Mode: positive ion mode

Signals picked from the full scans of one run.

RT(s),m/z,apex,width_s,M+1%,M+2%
5,143.961,1.8e1,3,-,-
5,163.950,7.1e0,5,-,-
6,114.976,1.0e1,5,-,-
6,258.879,1.1e1,5,-,-
7,135.946,1.0e1,4,-,-
9,258.895,1.5e1,5,-,-
12,186.961,2.3e1,5,-,-
13,143.962,2.1e1,15,-,-
13,145.928,1.9e1,5,-,-
15,142.964,1.8e1,7,-,-
15,130.967,3.9e1,16,-,-
16,186.957,2.3e1,4,-,-
17,156.965,9.1e0,2,-,-
17,114.973,8.1e0,5,-,-
18,113.966,4.6e1,31,-,-
19,186.961,2.5e1,4,-,-
19,262.861,7.1e0,2,-,-
20,145.929,2.3e1,4,-,-
20,140.960,8.1e0,3,-,-
20,155.002,8.1e0,7,-,-
22,142.964,1.9e1,3,-,-
23,159.965,7.1e0,6,-,-
24,114.969,7.4e0,6,-,-
24,135.950,1.1e1,3,-,-
24,158.003,9.1e0,3,-,-
29,130.969,3.3e1,12,-,-
29,143.961,2.3e1,6,-,-
29,128.951,2.7e1,7,-,-
32,128.955,3.4e1,10,-,-
33,117.936,1.6e1,8,-,-
33,114.974,7.3e0,3,-,-
35,107.959,7.1e0,4,-,-
36,143.964,2.6e1,3,-,-
36,135.944,9.1e0,7,-,-
38,102.095,8.1e0,6,-,-
39,186.961,2.4e1,5,-,-
41,146.165,3.8e1,5,-,-
42,483.851,4.8e1,4,-,-
42,496.917,4.2e1,3,-,-
42,754.865,2.9e1,3,-,-
42,752.864,2.9e1,3,-,-
42,123.041,2.6e1,4,-,-
42,399.830,1.3e1,3,-,-
42,624.862,9.1e0,2,-,-
43,386.923,5.3e1,3,-,-
43,296.948,4.9e1,3,-,-
43,110.266,4.8e1,3,-,-
43,703.794,4.8e1,3,-,-
43,327.898,4.8e1,4,-,-
43,481.859,4.6e1,3,-,-
43,529.867,4.3e1,4,-,-
43,869.840,3.1e1,3,-,-
43,497.910,2.5e1,4,-,-
43,868.827,2.5e1,3,-,-
43,115.992,2.4e1,4,-,-
43,898.812,1.9e1,4,-,-
43,540.882,1.4e1,3,-,-
43,186.966,1.2e1,3,-,-
43,610.887,4.7e1,3,-,-
43,443.883,4.2e1,4,-,-
43,446.833,3.8e1,2,-,-
43,265.933,3.5e1,4,-,-
43,611.894,3.4e1,4,-,-
43,454.909,3.2e1,2,-,-
43,117.950,3.1e1,3,-,-
43,149.957,3.1e1,4,-,-
43,757.841,3.1e1,3,-,-
43,152.042,2.9e1,4,-,-
43,870.817,2.7e1,2,-,-
43,512.814,2.6e1,4,-,-
43,222.912,2.4e1,4,-,-
43,203.977,2.1e1,4,-,-
43,470.917,2.1e1,4,-,-
43,110.312,1.9e1,3,-,-
43,131.044,1.4e1,4,-,-
43,127.028,1.2e1,3,-,-
44,416.877,4.4e1,4,-,-
44,450.909,4.2e1,4,-,-
44,301.905,3.8e1,4,-,-
44,153.038,2.6e1,4,-,-
44,116.992,2.3e1,4,-,-
44,156.020,1.8e1,4,-,-
44,756.841,3.2e1,3,-,-
44,568.846,1.9e1,4,-,-
47,376.812,4.4e1,2,-,-
50,397.866,4.5e1,2,-,-
50,448.760,2.8e1,3,-,-
51,291.134,4.2e1,4,-,-
51,598.147,1.7e1,4,-,-
52,221.029,2.2e1,3,-,-
53,543.138,4.1e1,3,-,-
55,120.066,4.4e1,7,-,-
55,446.193,4.3e1,3,-,-
55,149.063,3.9e1,4,-,-
55,306.129,3.9e1,3,-,-
55,115.040,3.3e1,4,-,-
56,337.092,5.4e1,3,-,-
56,441.104,4.6e1,3,-,-
56,109.028,4.4e1,2,-,-
56,448.166,3.9e1,6,-,-
56,231.101,3.6e1,2,-,-
56,835.764,3.3e1,2,-,-
56,133.062,2.5e1,6,-,-
56,264.027,5.4e1,4,-,-
56,1038.341,2.9e1,3,-,-
56,744.083,2.4e1,4,-,-
56,174.077,2.3e1,4,-,-
56,1125.361,2.0e1,3,-,-
57,229.160,5.4e1,4,-,-
57,576.108,5.1e1,4,-,-
57,696.223,4.2e1,5,-,-
57,712.191,3.7e1,4,-,-
57,477.165,3.2e1,6,-,-
57,799.136,5.4e1,3,-,-
57,354.110,2.7e1,5,-,-
58,1139.250,5.2e1,6,-,-
58,1141.249,3.8e1,5,-,-
58,120.069,2.6e1,9,-,-
58,1203.244,3.4e1,3,-,-
58,1241.185,2.4e1,3,-,-
58,1205.232,1.4e1,4,-,-
58,899.089,1.1e1,6,-,-
59,1201.239,5.3e1,6,-,-
59,244.993,5.0e1,4,-,-
59,1239.208,4.8e1,5,67,-
59,1581.328,3.3e1,5,-,-
59,169.015,3.5e1,3,-,-
59,897.124,2.1e1,4,-,-
59,1336.180,9.1e0,4,-,-
61,455.012,5.1e1,5,-,-
61,106.054,1.4e1,3,-,-
61,898.076,1.1e1,3,-,-
61,509.037,2.8e1,5,-,-
61,798.145,2.3e1,4,-,-
61,807.163,1.4e1,3,-,-
62,837.127,4.1e1,10,32,-
62,739.162,4.0e1,11,38,-
62,354.102,2.1e1,5,-,-
62,219.027,1.4e1,4,-,-
63,104.069,1.1e1,3,-,-
63,495.020,3.5e1,16,-,-
63,775.137,2.8e1,7,-,-
63,381.888,1.6e1,6,-,-
63,174.893,1.3e1,5,-,-
63,343.118,1.3e1,4,-,-
64,397.043,1.9e1,4,-,-
64,175.117,1.5e1,4,-,-
65,247.044,2.3e1,5,-,-
66,265.016,3.1e1,5,-,-
66,184.078,1.3e1,5,-,-
66,101.024,1.2e1,5,-,-
66,157.018,2.1e1,4,-,-
66,324.033,1.3e1,5,-,-
67,531.065,1.9e1,4,-,-
67,115.042,1.6e1,6,-,-
67,553.058,1.5e1,6,-,-
68,836.159,1.2e1,4,-,-
68,393.983,1.1e1,5,-,-
68,149.065,1.1e1,5,-,-
69,116.037,1.0e1,4,-,-
70,111.041,1.0e1,5,-,-
70,365.112,3.4e1,9,-,-
70,476.170,3.2e1,3,-,-
71,104.071,9.0e0,2,-,-
72,106.052,9.1e0,6,-,-
72,393.971,8.1e0,6,-,-
73,128.038,7.5e0,4,-,-
73,325.047,4.7e1,3,-,-
73,111.010,1.5e1,5,-,-
73,138.054,1.0e1,9,-,-
73,319.985,7.1e0,6,-,-
74,384.082,2.0e1,6,-,-
74,143.038,1.2e1,6,-,-
74,123.054,8.3e0,6,-,-
74,230.996,2.7e1,10,-,-
75,276.000,4.2e1,7,-,-
75,127.039,2.3e1,3,-,-
75,427.030,1.0e1,6,-,-
76,589.082,2.5e1,4,-,-
76,557.127,1.1e1,7,-,-
76,219.105,1.3e1,6,-,-
76,128.957,1.2e1,6,-,-
76,452.001,8.1e0,5,-,-
77,325.118,2.0e1,9,-,-
78,396.038,4.9e1,11,-,-
78,127.042,3.7e1,7,-,-
78,245.122,1.6e1,5,-,-
79,115.040,2.8e1,5,-,-
79,145.972,9.9e0,3,-,-
79,136.060,5.0e1,5,-,-
79,139.009,2.5e1,8,-,-
79,261.045,1.8e1,7,-,-
80,189.044,2.7e1,11,-,-
80,101.024,1.2e1,6,-,-
80,124.040,2.7e1,4,-,-
80,275.992,2.4e1,7,-,-
80,591.087,8.1e0,4,-,-
81,589.067,2.3e1,4,-,-
81,134.050,2.3e1,4,-,-
81,186.017,1.8e1,4,-,-
